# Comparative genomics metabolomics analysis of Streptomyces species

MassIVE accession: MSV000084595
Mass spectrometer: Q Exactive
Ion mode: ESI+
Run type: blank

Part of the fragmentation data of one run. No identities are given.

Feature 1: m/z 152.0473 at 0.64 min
> 91.9801 10,
> 92.9009 35,
> 107.9604 20,
> 109.9470 10,
> 124.0761 16,
> 128.0454 23,
> 135.0303 18,
> 152.0473 999

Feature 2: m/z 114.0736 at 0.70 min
> 72.9378 999,
> 73.0475 128,
> 90.9482 691,
> 91.0579 555,
> 108.9586 277

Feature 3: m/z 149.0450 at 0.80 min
> 71.9300 219,
> 72.9378 103,
> 73.0475 206,
> 75.0266 144,
> 89.9404 250,
> 90.9482 55,
> 91.0579 687,
> 93.0372 362,
> 96.9957 80,
> 107.9507 467,
> 125.9612 999,
> 130.9665 475,
> 133.0121 54,
> 149.0449 956

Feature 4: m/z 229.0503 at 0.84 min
> 129.8738 42,
> 147.9282 49,
> 164.9508 89,
> 182.9611 179,
> 187.9663 93,
> 205.9769 370,
> 229.0503 999

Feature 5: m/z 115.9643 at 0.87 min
> 74.9382 219,
> 75.0267 233,
> 92.9486 153,
> 93.0371 999,
> 110.9591 46,
> 115.9644 69

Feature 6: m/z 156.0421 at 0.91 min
> 72.9379 90,
> 74.0972 142,
> 90.9480 54,
> 96.9381 53,
> 102.9484 44,
> 113.9640 57,
> 114.9485 46,
> 114.9661 42,
> 118.9434 36,
> 130.0630 101,
> 131.9747 65,
> 132.9590 138,
> 132.9763 40,
> 156.0422 999

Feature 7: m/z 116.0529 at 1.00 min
> 74.9382 408,
> 75.0268 225,
> 92.9487 331,
> 93.0372 999,
> 110.9590 104,
> 116.0529 39

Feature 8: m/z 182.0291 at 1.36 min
> 80.9457 44,
> 116.9665 261,
> 130.9821 265,
> 131.9533 39,
> 144.9975 167,
> 156.9975 67,
> 159.0132 999

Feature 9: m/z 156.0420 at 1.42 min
> 72.9380 19,
> 73.9382 26,
> 74.0973 161,
> 81.0592 18,
> 90.9485 21,
> 96.9381 27,
> 108.9589 18,
> 129.9955 24,
> 130.0630 131,
> 132.9588 105,
> 132.9755 19,
> 141.9587 48,
> 150.9693 40,
> 156.0422 999

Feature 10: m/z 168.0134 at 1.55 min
> 105.9348 50,
> 112.9717 30,
> 116.9664 218,
> 123.9454 90,
> 130.9820 796,
> 144.9976 999,
> 149.9614 33,
> 168.0128 39

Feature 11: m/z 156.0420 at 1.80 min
> 74.0971 162,
> 96.9379 41,
> 102.9487 37,
> 116.9664 72,
> 118.9434 32,
> 118.9633 64,
> 130.0630 150,
> 130.9817 104,
> 132.9591 164,
> 132.9786 230,
> 141.9596 37,
> 150.9691 79,
> 153.9972 33,
> 156.0422 999

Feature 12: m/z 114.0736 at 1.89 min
> 72.9378 637,
> 73.0475 204,
> 79.0549 42,
> 90.9482 463,
> 91.0579 999,
> 93.0371 42,
> 96.0814 34,
> 108.9586 192

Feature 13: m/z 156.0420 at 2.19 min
> 74.0971 138,
> 96.9376 45,
> 113.8557 23,
> 114.9481 44,
> 119.9508 38,
> 126.9722 32,
> 130.0627 113,
> 132.9586 189,
> 132.9785 36,
> 140.8460 23,
> 141.9596 31,
> 150.9695 43,
> 156.0421 999

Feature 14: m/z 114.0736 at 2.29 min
> 72.9378 615,
> 73.0475 215,
> 79.0550 40,
> 90.9482 421,
> 91.0579 999,
> 93.0371 37,
> 96.0811 36,
> 108.9586 172

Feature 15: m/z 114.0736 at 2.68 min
> 72.9379 594,
> 73.0475 228,
> 79.0550 42,
> 90.9483 434,
> 91.0579 999,
> 108.9587 175

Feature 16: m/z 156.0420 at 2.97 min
> 74.0971 136,
> 90.9479 53,
> 96.9378 31,
> 102.9482 44,
> 118.9429 27,
> 119.9514 31,
> 120.9587 28,
> 127.9792 40,
> 130.0628 121,
> 132.9589 173,
> 141.9594 28,
> 145.9899 62,
> 150.9693 47,
> 156.0422 999

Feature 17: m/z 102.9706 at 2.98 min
> 71.9526 30,
> 84.9603 999,
> 85.0290 70,
> 86.0970 298,
> 102.9707 305

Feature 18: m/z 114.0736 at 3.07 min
> 72.9378 544,
> 73.0475 215,
> 79.0548 38,
> 90.9482 452,
> 91.0579 999,
> 93.0374 44,
> 96.0811 32,
> 108.9586 184

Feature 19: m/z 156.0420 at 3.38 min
> 70.9363 24,
> 72.9377 32,
> 74.0971 133,
> 96.9380 39,
> 114.9483 45,
> 130.0630 119,
> 132.9591 121,
> 141.9594 35,
> 156.0422 999

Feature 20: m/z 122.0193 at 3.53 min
> 70.0132 25,
> 78.9977 31,
> 79.0185 138,
> 80.9458 10,
> 80.9932 9,
> 88.0238 57,
> 97.0081 270,
> 99.0038 46,
> 104.0088 21,
> 116.9664 76,
> 120.0239 21,
> 122.0195 999

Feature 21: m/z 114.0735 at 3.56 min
> 72.9378 999,
> 73.0475 211,
> 79.0552 32,
> 90.9482 722,
> 91.0579 876,
> 93.0372 38,
> 108.9586 265

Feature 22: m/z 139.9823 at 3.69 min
> 74.0971 546,
> 80.9457 146,
> 98.9560 38,
> 114.0893 69,
> 116.9663 999,
> 116.9724 161,
> 139.9821 460

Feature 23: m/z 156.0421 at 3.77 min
> 74.0971 151,
> 76.9362 23,
> 102.9483 25,
> 112.9065 25,
> 114.9483 51,
> 130.0632 124,
> 132.9588 110,
> 135.1667 28,
> 142.9675 28,
> 156.0421 999

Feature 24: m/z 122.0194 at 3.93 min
> 70.0133 40,
> 78.9978 51,
> 79.0185 190,
> 80.9307 10,
> 80.9457 10,
> 80.9936 9,
> 88.0238 97,
> 97.0081 256,
> 99.0037 44,
> 104.0091 21,
> 116.9664 55,
> 120.0237 20,
> 122.0195 999

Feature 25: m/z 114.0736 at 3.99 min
> 72.9378 999,
> 73.0475 213,
> 79.0550 38,
> 90.9482 708,
> 91.0579 898,
> 108.9586 262

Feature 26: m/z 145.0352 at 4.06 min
> 84.9604 67,
> 85.0290 31,
> 97.0081 151,
> 99.0446 93,
> 121.9665 137,
> 122.0195 999,
> 127.0392 47

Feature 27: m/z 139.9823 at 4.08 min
> 74.0971 550,
> 80.9456 137,
> 98.9559 46,
> 114.0892 60,
> 116.9663 999,
> 116.9723 156,
> 139.9821 503

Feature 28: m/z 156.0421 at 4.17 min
> 72.9376 26,
> 74.0972 135,
> 83.9303 27,
> 90.9483 26,
> 96.9380 41,
> 119.9510 30,
> 130.0631 99,
> 132.9588 109,
> 156.0422 999

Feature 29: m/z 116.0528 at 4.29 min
> 74.9383 332,
> 75.0268 222,
> 92.9487 226,
> 93.0372 999,
> 110.9591 85,
> 116.0530 37

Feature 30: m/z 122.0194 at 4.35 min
> 70.0134 49,
> 78.9977 44,
> 79.0185 210,
> 80.9458 9,
> 88.0238 93,
> 97.0081 266,
> 99.0037 36,
> 104.0089 20,
> 116.9663 56,
> 120.0243 18,
> 122.0196 999

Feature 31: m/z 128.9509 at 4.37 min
> 70.9425 172,
> 83.0497 45,
> 84.0450 35,
> 85.0073 37,
> 87.9451 217,
> 88.9529 96,
> 101.0255 51,
> 101.0714 595,
> 105.9555 529,
> 106.0046 50,
> 106.9632 49,
> 111.0441 38,
> 118.9678 34,
> 123.9659 999

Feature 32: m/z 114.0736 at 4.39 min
> 72.9379 999,
> 73.0475 220,
> 79.0549 35,
> 90.9483 697,
> 91.0580 998,
> 93.0373 37,
> 108.9587 300

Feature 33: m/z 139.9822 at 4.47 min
> 74.0971 550,
> 80.9457 149,
> 98.9561 49,
> 114.0893 57,
> 116.9664 999,
> 116.9727 194,
> 139.9821 480

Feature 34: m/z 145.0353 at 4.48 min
> 84.9603 57,
> 85.0291 35,
> 97.0081 127,
> 99.0445 96,
> 121.9665 151,
> 122.0195 999,
> 127.0390 35,
> 145.0356 38

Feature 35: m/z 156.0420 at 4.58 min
> 72.9379 32,
> 74.0971 200,
> 96.9383 40,
> 102.9483 52,
> 114.9487 44,
> 118.9429 23,
> 130.0631 129,
> 132.9587 127,
> 139.9812 26,
> 141.9594 25,
> 142.9669 33,
> 150.9692 34,
> 156.0421 999

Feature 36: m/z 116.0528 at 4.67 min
> 74.9382 340,
> 75.0267 221,
> 92.9486 257,
> 93.0372 999,
> 110.9590 80,
> 116.0530 39

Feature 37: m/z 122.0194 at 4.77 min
> 70.0133 72,
> 78.9977 47,
> 79.0185 373,
> 88.0237 177,
> 97.0081 261,
> 97.0289 14,
> 99.0035 34,
> 104.0090 27,
> 116.9665 57,
> 120.0242 13,
> 122.0195 999

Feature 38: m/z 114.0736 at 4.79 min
> 72.9378 920,
> 73.0475 221,
> 79.0549 43,
> 90.9482 738,
> 91.0579 999,
> 93.0371 44,
> 96.0813 30,
> 108.9587 269

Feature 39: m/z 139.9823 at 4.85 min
> 74.0971 527,
> 80.9457 148,
> 98.9560 48,
> 114.0892 52,
> 116.9664 999,
> 116.9725 168,
> 139.9821 473

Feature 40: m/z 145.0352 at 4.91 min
> 84.9603 52,
> 97.0081 143,
> 99.0446 88,
> 121.9664 138,
> 122.0195 999,
> 127.0389 33,
> 145.0355 40

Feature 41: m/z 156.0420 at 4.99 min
> 72.9378 38,
> 74.0971 144,
> 90.9479 22,
> 102.9486 39,
> 114.9481 55,
> 118.9434 40,
> 119.9510 33,
> 130.0630 75,
> 132.9589 160,
> 141.9594 41,
> 142.9671 25,
> 156.0422 999

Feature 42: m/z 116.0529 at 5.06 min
> 74.9382 350,
> 75.0268 229,
> 92.9486 245,
> 93.0372 999,
> 110.9590 82,
> 116.0529 33

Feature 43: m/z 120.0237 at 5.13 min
> 78.9311 52,
> 78.9977 92,
> 95.9520 27,
> 96.9417 41,
> 96.9957 153,
> 97.0081 847,
> 102.0135 78,
> 102.0919 34,
> 115.0063 27,
> 120.0239 999

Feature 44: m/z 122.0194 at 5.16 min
> 70.0133 62,
> 78.9976 40,
> 79.0185 342,
> 80.9308 11,
> 80.9456 12,
> 88.0238 161,
> 97.0081 283,
> 99.0037 43,
> 104.0091 22,
> 116.9664 52,
> 120.0239 19,
> 122.0195 999

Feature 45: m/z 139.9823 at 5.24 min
> 74.0971 556,
> 80.9457 153,
> 98.9561 44,
> 114.0893 58,
> 116.9664 999,
> 116.9727 199,
> 139.9821 487

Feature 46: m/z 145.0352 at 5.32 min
> 84.9604 53,
> 97.0081 138,
> 99.0446 82,
> 121.9664 139,
> 122.0195 999,
> 127.0392 33,
> 145.0355 41

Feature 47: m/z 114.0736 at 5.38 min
> 72.9379 999,
> 73.0476 208,
> 79.0548 30,
> 90.9483 702,
> 91.0580 952,
> 93.0372 40,
> 108.9587 255

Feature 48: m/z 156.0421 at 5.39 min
> 72.9379 46,
> 74.0972 157,
> 96.9382 29,
> 102.9487 49,
> 107.8681 29,
> 113.9639 33,
> 114.9486 37,
> 114.9645 36,
> 119.9512 49,
> 130.0628 96,
> 132.9589 128,
> 141.9598 50,
> 156.0421 999

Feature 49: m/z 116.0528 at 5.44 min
> 74.9383 347,
> 75.0268 232,
> 92.9487 255,
> 93.0372 999,
> 110.9590 79,
> 116.0530 37

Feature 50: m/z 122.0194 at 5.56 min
> 70.0133 83,
> 78.9977 44,
> 79.0185 398,
> 88.0237 204,
> 97.0081 280,
> 99.0037 44,
> 104.0092 28,
> 116.9664 62,
> 120.0237 21,
> 122.0195 999

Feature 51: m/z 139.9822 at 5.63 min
> 74.0972 580,
> 80.9457 138,
> 98.9561 42,
> 114.0892 57,
> 116.9664 999,
> 116.9727 206,
> 139.9821 484

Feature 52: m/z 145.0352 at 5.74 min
> 84.9603 57,
> 97.0080 140,
> 99.0444 71,
> 121.9665 156,
> 122.0195 999,
> 127.0391 37

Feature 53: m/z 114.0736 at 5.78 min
> 72.9378 889,
> 73.0475 205,
> 79.0548 38,
> 90.9482 635,
> 91.0579 999,
> 93.0370 46,
> 108.9586 270

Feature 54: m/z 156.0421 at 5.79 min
> 72.9379 34,
> 74.0973 135,
> 90.9489 26,
> 96.9380 47,
> 102.9487 44,
> 114.9490 35,
> 119.9510 34,
> 130.0630 90,
> 131.9743 38,
> 132.9594 142,
> 142.9673 27,
> 146.9628 26,
> 156.0422 999

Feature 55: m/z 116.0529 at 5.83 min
> 74.9383 334,
> 75.0268 221,
> 92.9487 261,
> 93.0372 999,
> 110.9591 79,
> 116.0528 44

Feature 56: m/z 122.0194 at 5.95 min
> 70.0133 75,
> 78.9977 46,
> 79.0185 426,
> 88.0237 224,
> 97.0081 282,
> 97.0291 16,
> 99.0039 38,
> 104.0090 20,
> 116.9664 49,
> 120.0239 21,
> 122.0195 999

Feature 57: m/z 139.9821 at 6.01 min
> 74.0971 470,
> 80.9457 135,
> 98.9560 39,
> 114.0893 66,
> 116.9663 999,
> 116.9726 193,
> 139.9821 468

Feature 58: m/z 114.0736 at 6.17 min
> 72.9379 985,
> 73.0475 232,
> 79.0549 34,
> 90.9483 706,
> 91.0579 999,
> 93.0373 36,
> 108.9587 259

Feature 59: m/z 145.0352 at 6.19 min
> 84.9603 57,
> 97.0081 128,
> 99.0445 77,
> 100.0758 31,
> 121.9664 165,
> 122.0195 999,
> 127.0392 41

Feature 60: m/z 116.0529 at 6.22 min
> 74.9382 346,
> 75.0267 230,
> 92.9486 243,
> 93.0371 999,
> 110.9590 70,
> 116.0527 34

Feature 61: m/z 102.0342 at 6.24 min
> 70.0133 37,
> 74.0973 72,
> 77.9414 35,
> 78.9977 116,
> 79.0185 166,
> 88.0237 63,
> 90.0013 37,
> 95.9519 37,
> 97.0081 999

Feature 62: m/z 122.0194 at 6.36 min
> 70.0134 100,
> 78.9977 43,
> 79.0185 549,
> 88.0238 238,
> 97.0081 296,
> 99.0038 45,
> 104.0093 31,
> 116.9665 40,
> 120.0239 18,
> 122.0195 999

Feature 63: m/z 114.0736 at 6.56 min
> 72.9378 924,
> 73.0475 225,
> 90.9482 608,
> 91.0579 999,
> 93.0372 35,
> 108.9586 241

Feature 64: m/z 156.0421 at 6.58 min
> 72.9377 46,
> 74.0971 161,
> 96.9381 32,
> 113.9642 34,
> 114.9488 33,
> 130.0629 112,
> 132.9589 130,
> 144.9827 33,
> 156.0421 999

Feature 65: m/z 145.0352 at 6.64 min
> 84.9602 57,
> 97.0081 135,
> 99.0445 86,
> 121.9663 164,
> 122.0195 999,
> 127.0393 33,
> 145.0356 32

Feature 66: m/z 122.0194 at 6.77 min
> 70.0133 115,
> 78.9978 34,
> 79.0185 579,
> 88.0237 287,
> 97.0081 277,
> 99.0036 42,
> 104.0088 20,
> 116.9663 43,
> 120.0238 18,
> 122.0195 999

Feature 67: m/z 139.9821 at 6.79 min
> 74.0971 548,
> 80.9457 133,
> 98.9560 45,
> 114.0893 72,
> 116.9663 999,
> 116.9726 204,
> 139.9821 488

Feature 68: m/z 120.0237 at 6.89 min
> 78.9312 57,
> 78.9976 128,
> 96.9416 43,
> 96.9957 177,
> 97.0081 843,
> 102.0134 52,
> 102.0916 28,
> 120.0238 999

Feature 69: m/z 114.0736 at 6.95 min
> 72.9378 840,
> 73.0475 245,
> 90.9482 579,
> 91.0579 999,
> 93.0371 42,
> 108.9586 217

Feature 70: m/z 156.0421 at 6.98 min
> 74.0972 140,
> 90.9486 25,
> 102.9483 44,
> 109.8632 25,
> 113.9639 34,
> 119.9515 31,
> 120.9591 36,
> 125.0276 24,
> 130.0629 110,
> 132.9588 145,
> 139.9821 51,
> 140.9516 30,
> 144.9829 33,
> 156.0421 999

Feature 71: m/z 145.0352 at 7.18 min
> 84.9603 50,
> 97.0081 143,
> 99.0446 74,
> 100.0764 37,
> 121.9664 160,
> 122.0195 999,
> 127.0393 35

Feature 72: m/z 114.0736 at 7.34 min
> 71.0298 52,
> 72.9378 686,
> 73.0475 217,
> 90.9483 493,
> 91.0579 999,
> 93.0372 35,
> 108.9586 180,
> 114.0741 45

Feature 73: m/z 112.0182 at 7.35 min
> 70.9425 146,
> 88.0047 73,
> 88.9529 132,
> 89.0025 999,
> 97.0100 64,
> 98.0078 589,
> 106.9633 43

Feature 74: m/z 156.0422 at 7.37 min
> 72.9378 98,
> 73.9382 33,
> 74.0972 134,
> 90.9484 66,
> 91.9486 27,
> 108.9582 29,
> 113.9639 32,
> 114.9652 66,
> 118.9436 25,
> 130.0628 108,
> 131.9739 54,
> 132.9590 72,
> 132.9761 36,
> 156.0423 999

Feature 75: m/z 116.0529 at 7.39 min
> 74.9382 447,
> 75.0267 216,
> 92.9486 331,
> 93.0372 999,
> 110.9590 119,
> 116.0529 43

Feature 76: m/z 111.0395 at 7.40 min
> 79.0185 94,
> 88.0048 999,
> 97.0100 537

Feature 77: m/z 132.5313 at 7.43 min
> 72.9378 237,
> 88.0049 91,
> 89.0025 999,
> 90.9483 172,
> 97.0101 76,
> 98.0078 625,
> 107.0129 46,
> 108.9587 67,
> 113.9641 132,
> 117.9598 233,
> 118.9676 53,
> 122.0195 56,
> 125.9612 84,
> 126.9618 46

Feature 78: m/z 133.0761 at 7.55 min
> 79.9972 14,
> 89.0025 411,
> 90.0012 101,
> 98.0077 310,
> 99.0063 61,
> 101.0114 32,
> 105.0704 14,
> 107.9507 14,
> 110.0162 15,
> 117.9598 100,
> 118.9678 32,
> 119.9572 27,
> 125.9611 30,
> 133.0761 999

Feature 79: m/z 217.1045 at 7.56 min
> 89.8677 14,
> 103.8556 16,
> 120.8686 16,
> 152.9527 22,
> 157.0287 27,
> 157.0409 163,
> 158.0295 64,
> 159.9963 18,
> 170.9629 107,
> 188.9740 79,
> 217.1047 999

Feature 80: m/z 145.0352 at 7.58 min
> 97.0081 149,
> 99.0445 32,
> 121.9664 151,
> 122.0195 999,
> 145.0355 31

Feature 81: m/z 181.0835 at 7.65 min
> 74.0970 65,
> 98.9617 54,
> 110.0968 50,
> 111.9688 50,
> 116.9723 999,
> 123.0420 272,
> 139.9889 252,
> 140.0683 246,
> 148.9619 73,
> 171.0655 49,
> 181.0842 182

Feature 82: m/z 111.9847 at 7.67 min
> 70.9425 79,
> 88.0048 97,
> 88.9529 56,
> 89.0025 999,
> 97.0101 42,
> 98.0078 605,
> 107.0130 39

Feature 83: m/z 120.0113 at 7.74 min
> 78.9312 71,
> 78.9976 46,
> 96.9417 47,
> 96.9957 999,
> 97.0081 349,
> 102.0920 33,
> 115.0061 139,
> 120.0118 112

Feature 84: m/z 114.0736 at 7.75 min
> 71.0298 75,
> 72.9378 345,
> 73.0475 241,
> 90.9482 239,
> 91.0579 999,
> 93.0371 38,
> 108.9586 92,
> 114.0740 41

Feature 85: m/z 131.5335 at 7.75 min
> 71.9300 199,
> 72.9378 161,
> 88.0048 999,
> 89.9404 69,
> 90.9482 100,
> 97.0100 583,
> 107.9508 154,
> 108.9586 37,
> 111.0206 38,
> 113.9640 63,
> 115.9643 274,
> 116.9724 59,
> 122.0195 34,
> 125.9612 318

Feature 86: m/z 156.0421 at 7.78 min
> 72.9378 161,
> 73.9383 55,
> 74.0971 155,
> 90.9481 71,
> 91.9486 34,
> 108.9585 31,
> 113.9640 92,
> 114.9654 74,
> 130.0632 148,
> 131.9745 109,
> 132.9588 69,
> 132.9763 105,
> 156.0422 999

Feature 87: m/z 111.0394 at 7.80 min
> 79.0185 63,
> 88.0048 999,
> 97.0100 546,
> 106.0152 36

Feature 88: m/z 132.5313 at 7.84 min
> 72.9378 95,
> 88.0048 122,
> 89.0025 999,
> 90.9482 71,
> 97.0100 75,
> 98.0077 663,
> 100.0149 51,
> 101.0119 37,
> 107.0130 37,
> 112.0183 42,
> 113.9642 46,
> 117.9598 264,
> 118.9677 63,
> 125.9612 44

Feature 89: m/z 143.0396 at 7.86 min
> 70.0132 114,
> 78.9976 48,
> 79.0185 770,
> 88.0237 353,
> 97.0081 324,
> 97.0289 47,
> 102.0133 39,
> 118.9676 111,
> 120.0239 999,
> 125.0234 45

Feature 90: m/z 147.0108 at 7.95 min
> 87.9450 93,
> 91.0548 599,
> 95.0164 166,
> 96.9956 399,
> 97.0081 62,
> 105.9554 216,
> 115.0058 99,
> 119.0494 985,
> 122.0196 35,
> 123.9650 999,
> 124.0152 470,
> 128.9714 145,
> 137.0265 210,
> 142.0257 116

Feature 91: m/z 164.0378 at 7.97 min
> 72.9379 104,
> 90.9485 132,
> 96.9957 163,
> 100.0249 999,
> 116.9664 121,
> 117.9668 161,
> 118.0354 426,
> 118.9680 349,
> 119.9756 157,
> 121.0155 91,
> 123.9456 204,
> 140.9820 264,
> 149.0835 109,
> 161.0128 96
